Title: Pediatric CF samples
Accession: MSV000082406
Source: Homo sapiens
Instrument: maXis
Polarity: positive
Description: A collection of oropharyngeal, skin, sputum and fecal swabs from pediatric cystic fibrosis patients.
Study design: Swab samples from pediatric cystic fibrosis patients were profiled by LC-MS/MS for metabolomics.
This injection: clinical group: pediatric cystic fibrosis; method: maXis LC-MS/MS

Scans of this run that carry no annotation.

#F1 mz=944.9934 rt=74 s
strong (>30%): 944.9887
medium (5-30%): 140.0758 209.1235 247.0009 337.1060 428.2472 709.6503 746.2958 772.5084 840.8427

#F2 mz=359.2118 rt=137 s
strong (>30%): 105.0334 163.0746
medium (5-30%): 77.0379 106.0366 217.0687 248.9411 313.2022 313.2274 333.2471 349.2246

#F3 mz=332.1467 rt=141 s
strong (>30%): 105.0333 149.0585
medium (5-30%): 107.0329 117.0679 125.0937 150.0662 150.0919 187.0168 194.9078 203.0556 210.9614 215.9908 226.8436 261.1553 267.8884 269.1920 279.2196 305.2169

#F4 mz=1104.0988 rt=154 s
strong (>30%): 183.0984
medium (5-30%): 181.0823 183.2164 184.0986 233.0715 337.0984 338.1284 941.6700 944.0211
weak (<5%): 165.0880 365.1281 922.1312

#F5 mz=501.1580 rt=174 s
strong (>30%): 501.1541
medium (5-30%): 93.0717 95.0107 139.0354 173.0452 193.0209 255.1450 269.0735 290.1411 298.0194 301.0880 339.1160 353.1087 365.9876 369.1152 371.4461 434.8172 477.9998

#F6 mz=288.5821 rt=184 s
strong (>30%): 123.0433 139.0377 153.0526 185.0810 261.0287
medium (5-30%): 119.0484 137.0219 155.0318 156.0439 161.0185 165.0606 167.0711 169.0476 169.1006 196.0508 238.0305 243.0128 247.0476

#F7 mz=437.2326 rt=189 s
strong (>30%): 437.2333
medium (5-30%): 95.0845 107.0491 112.9907 151.1546 153.0295 173.0746 194.0461 239.1137 248.8476 262.0941 281.9932 290.0683 306.0958 328.9594 354.0961 363.0114 435.2200

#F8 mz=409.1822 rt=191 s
strong (>30%): 409.1822
medium (5-30%): 136.0749 167.0197 191.1489 198.9020 203.0496 225.0692 229.0930 241.1202 278.1604 279.0836 333.1843 349.1909 360.1855 365.1103 391.1988 393.1891 407.1913

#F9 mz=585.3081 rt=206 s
strong (>30%): 337.1038 585.3085
medium (5-30%): 123.0444 199.0525 267.1515 290.1064 301.8880 323.1380 333.0875 336.1858 337.1576 341.0862 384.0456 399.4344 408.9510 567.3013 568.3186 583.2773

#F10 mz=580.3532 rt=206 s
strong (>30%): 265.1406 337.1052
medium (5-30%): 87.0525 197.0504 223.0491 267.1260 267.1546 281.0863 310.1318 322.1454 338.1055 365.1357 366.1391 379.0551 420.0374 432.0294 473.0200 480.5888

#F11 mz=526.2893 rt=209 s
strong (>30%): 267.1551 526.2867
medium (5-30%): 127.0812 137.0613 158.0565 163.0774 181.0490 183.1010 188.1460 189.0197 250.9662 251.1214 283.1189 283.1468 297.0250 337.1067 369.0733 507.0648

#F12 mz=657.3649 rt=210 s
strong (>30%): 657.3675
medium (5-30%): 181.0494 231.0196 235.1086 314.1461 325.0244 332.1490 337.1006 341.1878 456.7903 467.1646 475.0010 484.1690 527.1252 543.3801 576.9880 621.8231 655.3574

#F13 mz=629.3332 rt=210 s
strong (>30%): 629.3316
medium (5-30%): 181.0455 181.0880 233.1506 249.1385 287.1740 291.0394 311.1567 329.0879 338.1133 341.0886 341.1171 407.1329 439.4516 450.3436 457.2057 611.3373 627.3177

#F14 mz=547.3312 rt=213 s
strong (>30%): 337.1042 338.1104
medium (5-30%): 89.0611 181.0474 183.0640 197.0007 204.0667 228.0583 233.0768 266.0569 284.9246 317.0741 321.1285 365.1361 389.0709 501.7081 519.0073 545.1993

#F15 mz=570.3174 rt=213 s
strong (>30%): 249.1101 570.3226
medium (5-30%): 159.0804 182.0626 188.0806 201.0901 206.0746 233.1182 250.1108 253.1366 292.2421 301.1282 323.0972 353.1211 375.9828 379.0093 405.1237 417.0066

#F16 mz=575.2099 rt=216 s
strong (>30%): 575.2047
medium (5-30%): 183.0109 297.1208 318.0883 337.1036 365.1378 387.1167 412.9001 432.1658
weak (<5%): 101.0591 162.0697 219.0281 222.1409 262.1250 367.1637 515.1799 531.1536 531.1816

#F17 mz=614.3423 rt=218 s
strong (>30%): 249.1141 614.3421
medium (5-30%): 181.0500 199.0580 211.0741 221.1144 233.0833 265.1359 267.1652 340.1164 362.0966 365.1373 368.1725 375.1013 417.1501 453.0689 473.0948 505.0952

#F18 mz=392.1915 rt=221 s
strong (>30%): 260.1493
medium (5-30%): 172.0605 173.0618 181.0551 241.0856 242.1368 253.0865 261.1636 299.0565
weak (<5%): 188.0574 243.0572

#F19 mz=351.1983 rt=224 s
strong (>30%): 160.0425
medium (5-30%): 113.0960 114.0384 133.0538 142.0287 147.0612 153.1501 161.0488 191.0792 193.1217 209.0221 223.0767 235.0958 252.1394 255.0140 294.1333 345.1184 349.1751

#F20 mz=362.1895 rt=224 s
strong (>30%): 105.0337 140.0452 163.0764 164.0796 181.0487 359.6821 362.1920
medium (5-30%): 89.0575 133.0853 161.0601 205.0623 215.0217 241.0889 258.0210 259.0850 333.2514 337.6753 339.1629

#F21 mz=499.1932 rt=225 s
strong (>30%): 181.0511 499.1901
medium (5-30%): 126.0908 140.0471 149.0459 156.1442 173.0774 182.0538 191.0513 244.1214 261.1089 262.1256 275.0451 281.0562 285.0616 289.1082 299.0829 386.9570

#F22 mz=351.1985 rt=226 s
strong (>30%): 160.0418
medium (5-30%): 89.0626 114.0365 136.0128 177.0137 177.0670 199.0449 215.0170 231.1193 242.0285 242.8224 279.1645 303.2557 309.0993 322.1017 327.1071 349.1837 351.1986

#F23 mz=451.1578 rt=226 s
strong (>30%): 451.1552
medium (5-30%): 140.0404 166.0624 185.0802 190.0061 253.1636 265.1365 269.0236 285.0913 292.0378 309.0096 318.9727 340.0676 373.8738 383.0906 392.1330 416.3012 433.2201

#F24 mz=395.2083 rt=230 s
strong (>30%): 395.2030
medium (5-30%): 107.0469 144.0767 145.0748 153.0062 153.0928 155.0694 181.0517 185.0445 191.0714 197.0090 199.0444 247.0837 295.0160 317.0952 380.1924 381.9805 393.1829

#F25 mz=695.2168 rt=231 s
strong (>30%): 549.1550 550.1623 695.2175
medium (5-30%): 351.1459 351.1720 353.1906 365.1312 369.1787 395.1973 588.1878
weak (<5%): 129.0526 135.0793 151.0353 365.1755 389.1918 397.2216 429.1411 604.2020

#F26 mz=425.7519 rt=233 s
strong (>30%): 133.0850 160.9941 163.0714 177.1107 181.0861 209.1002 221.1334 331.1828 403.2146
medium (5-30%): 89.0550 165.0515 167.0735 198.8877 253.0995 261.1265 283.1762 313.0940 337.1126

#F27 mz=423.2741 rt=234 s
strong (>30%): 87.0424 133.0848 218.0957 225.1393 227.0116 261.1000 301.0602 313.0867 421.2247
medium (5-30%): 139.1073 175.0415 177.0030 181.0510 193.1340 211.0672 216.8811 286.0697 347.1464

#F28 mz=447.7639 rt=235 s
strong (>30%): 89.0605 133.0821 146.0920 177.1116 183.0120 215.0509 221.1383 223.0880 225.1576 247.0912 263.0865 268.0969 273.1066 283.1732 315.1453 342.1371 356.3697 359.0388

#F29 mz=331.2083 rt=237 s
strong (>30%): 105.0338 149.0604 331.2075
medium (5-30%): 105.0749 109.1351 137.0429 137.0594 150.0629 161.0312 191.0625 220.0551 227.0744 229.0919 245.0726 247.0842 251.0780 263.0822 329.1971

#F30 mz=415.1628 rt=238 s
strong (>30%): 227.0597 245.0685 263.0810
medium (5-30%): 171.0359 201.0392 209.0476 264.0832
weak (<5%): 189.0424 281.0889

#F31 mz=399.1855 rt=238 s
strong (>30%): 229.0914 247.1020
medium (5-30%): 191.0771 193.0823 203.1104 211.0874 213.0775 230.0930 231.0905 245.0641 248.1078 249.0990 382.1711 383.1635 399.1888
weak (<5%): 203.0702 263.0761 381.1724

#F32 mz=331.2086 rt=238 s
strong (>30%): 105.0333 149.0595
medium (5-30%): 116.9883 123.0522 142.0801 150.0642 161.0622 179.0564 209.0439 213.0910 223.0864 230.0402 231.8851 232.1006 245.0677 274.8832 283.0840 331.2119

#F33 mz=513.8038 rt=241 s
strong (>30%): 80.0553 87.0486 133.0841 164.1021 166.0863 177.1086 185.0812 239.1441 283.1806 323.1745 325.1597 335.0723 385.1455
medium (5-30%): 137.0973 161.0949 181.0829 243.1252 305.1346

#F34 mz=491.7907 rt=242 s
strong (>30%): 133.0852 177.1149 233.0751 249.0416 279.0695 279.1174 281.1685
medium (5-30%): 89.0601 107.0482 151.0397 181.0489 267.0528 279.1568 281.1346 283.1765 285.0587 297.1550 319.1027

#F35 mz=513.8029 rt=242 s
strong (>30%): 133.0851 177.1103 233.0763 283.1716
medium (5-30%): 144.0762 175.0949 181.0509 221.1383 223.1718 249.0423 283.1354 288.0500 303.1198 305.1490 307.1155 307.1461 325.0924 365.0250

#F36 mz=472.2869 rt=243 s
strong (>30%): 233.0784 261.1090
medium (5-30%): 107.0543 183.0899 215.0142 252.1229 259.0901 262.1137 263.0887 263.1220 265.1373 283.0249 285.0595 295.0514
weak (<5%): 221.0682 357.1165 365.1407 470.1698

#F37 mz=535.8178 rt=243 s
strong (>30%): 133.0851 144.0767 177.1100 181.0445 221.1385 233.0786 323.1068 323.1459 323.1762 324.1039 325.0912 325.1253 325.1629 325.1992 326.1983 327.2096 365.0303 429.1488

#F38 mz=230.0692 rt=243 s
strong (>30%): 105.0333 149.0591 215.0220
medium (5-30%): 106.0366 150.0632 160.9909 179.0013 197.0119 216.0249
weak (<5%): 202.0142

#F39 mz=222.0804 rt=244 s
strong (>30%): 105.0335 199.0443
medium (5-30%): 149.0586 163.0230 181.0342 200.0446 201.0407
weak (<5%): 173.0168 183.0305

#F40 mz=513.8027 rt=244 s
strong (>30%): 133.0865 233.0786
medium (5-30%): 89.0589 150.0622 166.0905 177.1115 181.0555 185.0794 230.0699 234.0764 283.0253 283.1361 300.9890 303.1190 305.1304 307.1090 319.0914 321.1104

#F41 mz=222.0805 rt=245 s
strong (>30%): 105.0337 199.0442
medium (5-30%): 119.0331 149.0596 163.0240 181.0342 182.0373 183.0337 200.0478 201.0425 207.0483
weak (<5%): 106.0387 147.0457

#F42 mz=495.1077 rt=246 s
strong (>30%): 215.0218 267.0525 285.0626
medium (5-30%): 133.0650 151.0374 160.9897 163.0273 179.0004 181.0490 197.0114 211.0773 216.0278 233.0327 237.0860 249.0420 268.0563 286.0701 303.0280

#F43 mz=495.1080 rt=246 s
strong (>30%): 197.0118 215.0214 267.0523 285.0635
medium (5-30%): 160.9900 179.0012 181.0476 199.0740 233.0317 237.0921 249.0425 268.0558 279.1393 285.0216 286.0677 297.1479 303.0292 305.0258

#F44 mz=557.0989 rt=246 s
strong (>30%): 267.0533 285.0638 347.0098 365.0206
medium (5-30%): 133.0842 149.0623 177.1096 215.0216 249.0430 268.0584 286.0746 348.0156 366.0205 367.0185
weak (<5%): 349.0033

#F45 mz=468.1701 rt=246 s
strong (>30%): 363.1267
medium (5-30%): 228.0713 233.0789 257.0747 258.0822 261.1091 267.0881 273.0917 282.0984 285.0620 309.0645 364.1264
weak (<5%): 215.0548

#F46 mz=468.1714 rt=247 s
strong (>30%): 363.1262
medium (5-30%): 228.0711 258.0826 261.1076 267.0869 273.0957 279.1376 282.0997 364.1310
weak (<5%): 215.0548 285.0636

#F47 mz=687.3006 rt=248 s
strong (>30%): 149.0596 279.1368 297.1482
medium (5-30%): 150.0627 199.0772 211.0945 223.0782 225.0873 237.0902 251.1050 280.1396 298.1492
weak (<5%): 99.0826 105.0354 315.1541 405.1602

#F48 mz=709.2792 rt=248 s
strong (>30%): 499.1931
medium (5-30%): 233.0785 496.1856 496.6870 500.1967
weak (<5%): 501.2015

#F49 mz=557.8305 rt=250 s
strong (>30%): 233.0785 347.0075 365.0193
medium (5-30%): 133.0901 221.1396 283.1730 285.0675 294.0615 301.0613 345.1802 347.1477 349.1600 349.2064 351.1855 363.1301 366.0182 376.1892 515.1550

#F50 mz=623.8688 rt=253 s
strong (>30%): 133.0893 166.0921 175.0963 177.1109 178.1097 188.1014 221.1380 283.1747 622.0272
medium (5-30%): 89.0584 199.1170 232.1355 233.0732 243.1511 393.2088 404.0584 615.3595 616.3514

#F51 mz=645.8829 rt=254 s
strong (>30%): 133.0861 177.1117
medium (5-30%): 89.0583 117.0888 144.0765 149.0598 170.1156 193.1019 232.1266 233.0765 254.1383 277.1023 283.1834 287.1390 419.0748 637.3696 643.2449 645.8843

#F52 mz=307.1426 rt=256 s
strong (>30%): 209.0688
medium (5-30%): 173.0477 191.0589 210.0703 211.0764
weak (<5%): 155.0402

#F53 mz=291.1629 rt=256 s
strong (>30%): 193.0914
medium (5-30%): 157.0706 175.0801 176.0833 194.0936 195.0905 209.0680 210.0707 273.1580
weak (<5%): 199.0401 213.0981 255.1451

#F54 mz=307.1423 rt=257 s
strong (>30%): 191.0580 209.0686
medium (5-30%): 155.0391 173.0475 210.0742 227.0801

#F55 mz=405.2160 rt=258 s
strong (>30%): 209.0688
medium (5-30%): 109.1004 149.0547 170.0412 173.0475 181.0501 191.0609 199.0446 208.1072 210.0764 228.0821 252.0758 271.0835 285.0652 288.0834 295.0518 307.1374 323.0096

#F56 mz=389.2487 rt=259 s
strong (>30%): 389.2518
medium (5-30%): 179.0030 193.0927 209.0672
weak (<5%): 85.0372 107.0507 123.0412 171.0444 175.0798 176.0503 181.0470 192.1656 199.0527 245.0181 281.0811 291.1637 313.0906 329.0474

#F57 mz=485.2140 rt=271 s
strong (>30%): 485.2093
medium (5-30%): 107.0488 109.0311 124.0727 157.0479 204.0106 209.1553 217.0992 219.1153 231.0623 247.1011 251.0915 277.1424 296.8616 301.1247 360.8740 439.0073 482.2472

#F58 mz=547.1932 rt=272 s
strong (>30%): 337.1024
medium (5-30%): 233.0773 335.1812 338.1042 357.1379 501.1853

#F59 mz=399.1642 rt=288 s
strong (>30%): 105.0348 149.0586
medium (5-30%): 99.0458 100.0300 107.0868 145.0443 150.0667 179.1075 197.0130 209.0281 215.0215 217.1031 233.0408 235.0335 237.0738 252.9613 257.1068 261.9831

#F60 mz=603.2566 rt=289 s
strong (>30%): 261.1089 365.1342
medium (5-30%): 365.1821 366.1406 367.1388 387.1415
weak (<5%): 199.0425
